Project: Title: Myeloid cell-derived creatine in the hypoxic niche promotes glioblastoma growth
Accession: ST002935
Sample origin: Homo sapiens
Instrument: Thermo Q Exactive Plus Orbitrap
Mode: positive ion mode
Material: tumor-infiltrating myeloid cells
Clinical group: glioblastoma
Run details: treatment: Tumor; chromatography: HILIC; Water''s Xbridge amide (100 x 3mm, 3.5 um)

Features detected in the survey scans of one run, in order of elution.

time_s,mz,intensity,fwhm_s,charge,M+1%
584,294.8797,7.7e4,14,-,-
584,268.8369,7.5e4,16,-,-
584,222.9400,7.4e4,12,-,-
584,768.6917,7.3e4,10,-,-
584,474.7654,7.3e4,12,-,-
586,195.9772,4.7e5,12,-,-
586,210.8726,4.4e5,16,-,-
586,237.9787,4.2e5,24,-,-
586,79.9872,3.5e5,20,-,-
586,180.8713,3.4e5,16,-,-
586,434.8300,3.3e5,16,-,-
586,220.9014,3.1e5,14,-,-
586,532.8060,3.1e5,18,-,-
586,79.9922,3.1e5,20,-,-
586,276.8313,3.1e5,22,-,-
586,166.9506,3.0e5,16,-,-
586,470.8060,2.8e5,12,-,-
586,532.8256,2.8e5,12,-,-
586,474.9056,2.8e5,16,-,-
586,630.7799,2.8e5,12,-,-
586,512.8741,2.6e5,12,-,-
586,226.1315,2.6e5,18,-,-
586,310.8469,2.6e5,14,-,-
586,434.8465,2.6e5,12,-,-
586,79.9917,2.4e5,22,-,-
586,318.8782,2.3e5,14,-,-
586,330.8184,2.2e5,16,-,-
586,406.8259,1.9e5,12,-,-
586,266.8391,1.8e5,14,-,-
586,436.8271,1.8e5,12,-,-
586,724.7992,1.7e5,8,-,-
586,514.8534,1.7e5,14,-,-
586,169.9608,1.6e5,16,-,-
586,77.9264,1.4e5,16,-,-
586,472.8036,1.4e5,12,-,-
586,666.7580,1.3e5,10,-,-
586,610.8493,1.2e5,14,-,-
586,409.1831,1.2e5,20,-,-
586,310.8285,1.2e5,14,-,-
586,98.0002,1.1e5,18,-,-
